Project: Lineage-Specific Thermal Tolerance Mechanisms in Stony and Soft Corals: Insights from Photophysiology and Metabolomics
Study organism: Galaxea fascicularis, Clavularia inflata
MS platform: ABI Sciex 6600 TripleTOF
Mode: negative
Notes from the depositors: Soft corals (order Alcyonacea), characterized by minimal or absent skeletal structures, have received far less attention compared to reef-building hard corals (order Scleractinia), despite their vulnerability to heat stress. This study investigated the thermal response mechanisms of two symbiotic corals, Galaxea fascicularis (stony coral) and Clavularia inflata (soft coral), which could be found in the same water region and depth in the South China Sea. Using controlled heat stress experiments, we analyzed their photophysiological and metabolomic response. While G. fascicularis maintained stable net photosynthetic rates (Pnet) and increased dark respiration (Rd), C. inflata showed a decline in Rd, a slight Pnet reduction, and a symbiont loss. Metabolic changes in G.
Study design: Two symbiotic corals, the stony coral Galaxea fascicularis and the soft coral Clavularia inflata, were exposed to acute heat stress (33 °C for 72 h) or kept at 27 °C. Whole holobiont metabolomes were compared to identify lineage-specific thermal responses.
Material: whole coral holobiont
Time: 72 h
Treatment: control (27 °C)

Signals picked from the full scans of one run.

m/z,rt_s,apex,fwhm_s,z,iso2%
234.872,414,8.8e5,7,-,-
506.871,414,7.0e5,13,-,-
116.929,415,9.4e6,6,-,-
440.845,415,6.6e5,11,-,-
85.006,415,8.1e5,4,-,-
333.059,419,5.9e6,3,1,-
415.146,422,5.3e6,4,1,-
177.041,423,1.1e6,57,-,-
382.135,423,6.2e5,4,-,-
98.025,423,2.0e6,6,-,-
159.031,423,6.9e5,79,-,-
116.929,424,1.2e7,4,-,-
93.009,424,4.3e6,10,-,-
82.041,425,5.0e6,16,-,-
79.030,425,4.6e6,94,-,-
95.025,425,1.8e6,7,-,-
99.020,425,9.0e6,15,-,-
300.049,425,7.3e5,9,-,-
141.017,426,5.6e6,62,-,-
106.041,427,5.5e6,5,-,-
116.929,428,1.3e7,5,-,-
114.934,428,8.2e5,40,-,-
447.035,429,1.0e6,88,1,-
236.990,429,8.5e5,74,-,-
98.025,430,2.1e6,4,-,-
115.051,431,2.5e6,11,1,-
110.036,431,4.3e6,42,-,-
299.006,434,1.2e6,121,-,-
381.009,434,7.4e5,92,-,-
99.020,435,9.0e6,5,-,-
91.030,435,7.1e6,9,-,-
95.025,435,1.8e6,22,-,-
106.041,436,5.9e6,10,-,-
122.036,441,1.4e6,4,-,-
112.999,441,1.3e6,32,-,-
341.109,441,2.1e6,4,1,-
98.025,443,2.1e6,13,-,-
99.020,446,9.0e6,8,-,-
87.020,447,5.2e6,25,-,-
82.041,447,5.0e6,15,-,-
91.030,447,7.0e6,4,-,-
106.041,447,6.0e6,5,-,-
98.025,447,2.0e6,9,-,-
122.036,448,1.5e6,7,-,-
116.929,449,1.0e7,5,-,-
463.012,449,6.4e5,75,-,-
115.051,450,2.5e6,14,-,-
116.929,451,1.0e7,7,-,-
109.041,451,2.0e6,20,-,-
87.020,452,5.0e6,18,-,-
168.015,452,9.2e5,126,-,-
115.051,456,2.5e6,9,1,-
99.020,459,8.7e6,4,-,-
122.036,459,1.6e6,10,-,-
103.015,460,2.4e6,119,-,-
82.041,460,5.1e6,19,-,-
93.009,460,4.0e6,5,-,-
98.025,460,2.0e6,8,-,-
109.041,460,1.9e6,17,1,-
89.014,460,1.2e6,33,-,-
99.020,461,9.2e6,7,-,-
122.036,462,1.4e6,5,-,-
116.929,464,8.1e6,3,-,-
98.025,465,2.0e6,5,1,-
100.004,465,1.5e6,9,-,-
115.051,467,2.4e6,7,-,-
113.036,468,1.9e6,13,-,-
97.041,468,1.2e6,47,-,-
301.027,468,6.4e5,101,-,-
90.010,468,1.5e6,5,-,-
91.030,469,6.6e6,5,-,-
93.009,469,4.3e6,8,-,-
115.051,469,2.5e6,8,-,-
116.929,471,8.9e6,5,-,-
95.025,471,1.8e6,26,-,-
122.036,471,1.4e6,11,-,-
99.020,473,9.2e6,5,-,-
100.004,474,1.7e6,10,-,-
91.030,474,6.4e6,7,-,-
124.052,474,1.9e6,9,-,-
365.032,475,1.2e6,101,-,-
109.041,476,1.7e6,3,-,-
116.025,477,2.4e6,6,-,-
122.036,477,1.3e6,3,-,-
90.010,478,1.4e6,11,-,-
523.021,478,7.5e5,102,-,-
98.025,478,2.1e6,15,1,-
113.036,478,1.8e6,9,-,-
109.041,478,1.8e6,12,-,-
117.929,478,1.7e6,70,1,-
606.991,480,6.7e5,68,-,-
99.020,482,9.0e6,12,-,-
116.025,482,2.2e6,21,-,-
115.051,483,2.3e6,8,1,-
90.010,483,1.2e6,4,-,-
141.017,484,5.3e6,110,-,-
283.029,484,2.1e6,175,-,-
111.020,484,1.2e6,3,-,-
122.036,485,1.2e6,5,-,-
93.009,486,3.7e6,9,-,-
185.010,486,6.5e5,143,-,-
360.017,487,7.3e5,66,-,-
115.051,488,2.4e6,5,-,-
374.992,488,1.1e6,100,-,-
124.052,488,1.8e6,15,1,-
95.025,488,1.6e6,17,-,-
441.018,488,8.8e5,161,-,-
112.999,489,1.3e6,15,-,-
98.025,490,2.1e6,6,-,-
113.036,490,1.7e6,9,-,-
99.020,490,8.9e6,9,-,-
359.015,490,3.0e6,146,-,-
112.015,490,2.9e6,39,-,-
343.037,490,2.1e6,129,1,28
109.041,490,1.7e6,8,-,-
122.036,490,1.1e6,5,-,-
115.051,491,2.4e6,7,-,-
186.008,491,6.6e5,164,-,-
184.010,492,4.3e6,178,-,-
117.929,492,1.8e6,6,1,-
174.993,492,1.5e6,179,-,-
196.904,492,1.5e6,117,-,-
111.020,492,1.3e6,13,-,-
195.906,493,4.9e6,120,1,-
75.009,493,1.9e6,9,-,-
192.911,493,1.7e6,119,-,-
106.041,494,4.6e6,5,-,-
98.025,494,2.0e6,4,-,-
113.036,494,1.6e6,9,-,-
85.006,494,1.1e6,5,-,-
218.006,495,1.1e6,177,-,-
124.052,496,1.7e6,7,-,-
106.041,498,4.6e6,13,-,-
109.041,498,1.7e6,9,-,-
97.041,499,1.1e6,37,-,-
99.020,500,8.8e6,5,-,-
93.009,500,3.1e6,6,-,-
115.051,500,2.3e6,7,-,-
98.025,501,2.0e6,5,1,-
116.025,502,2.0e6,5,-,-
75.009,502,2.0e6,3,-,-
203.023,504,3.3e6,175,-,-
98.025,504,2.0e6,8,-,-
121.030,504,8.7e5,157,-,-
115.051,505,2.2e6,9,-,-
99.020,506,8.4e6,4,-,-
116.025,506,1.8e6,8,-,-
109.041,508,1.6e6,4,-,-
96.970,508,1.2e6,15,-,-
99.020,508,8.3e6,5,-,-
93.009,508,2.5e6,8,-,-
79.030,508,2.2e6,3,-,-
78.959,508,8.8e5,13,-,-
82.030,509,2.2e6,13,-,-
116.929,510,1.1e7,4,-,-
79.030,510,1.9e6,5,-,-
109.041,511,1.6e6,28,-,-
1067.889,511,9.7e5,3,2,-
82.041,512,5.3e6,17,-,-
91.030,512,4.4e6,17,-,-
96.970,512,1.6e6,4,-,-
112.999,512,1.4e6,33,-,-
116.025,514,1.7e6,7,-,-
818.262,514,3.8e6,3,2,-
165.019,514,1.6e6,176,-,-
78.959,514,1.1e6,8,-,-
829.250,514,8.1e5,3,-,-
98.025,515,2.1e6,9,-,-
79.030,515,1.8e6,10,-,-
114.020,515,1.5e6,18,-,-
124.052,515,1.5e6,12,-,-
116.929,516,9.5e6,4,-,-
87.020,516,3.1e6,5,-,-
115.051,516,2.3e6,5,-,-
113.036,516,1.8e6,15,-,-
899.289,516,8.8e5,3,2,-
116.929,518,9.8e6,3,-,-
99.020,518,8.1e6,7,-,-
115.051,519,2.1e6,4,-,-
116.025,520,1.7e6,4,-,-
112.015,520,2.7e6,51,-,-
116.929,522,9.0e6,5,-,-
98.025,522,2.1e6,9,-,-
82.030,522,2.0e6,7,-,-
113.036,522,1.5e6,14,-,-
96.970,522,1.8e6,5,-,-
75.009,523,2.3e6,14,-,-
82.041,524,4.8e6,6,-,-
126.971,524,1.0e6,9,-,-
122.036,524,8.9e5,10,-,-
82.030,525,2.0e6,12,1,-
99.020,526,8.2e6,5,-,-
116.025,526,1.6e6,12,-,-
79.030,526,1.8e6,8,-,-
114.020,526,1.5e6,9,-,-
124.052,527,1.3e6,5,-,-
96.970,528,1.9e6,20,-,-
108.020,529,1.7e6,52,-,-
99.020,532,8.2e6,5,-,-
78.959,532,1.4e6,17,-,-
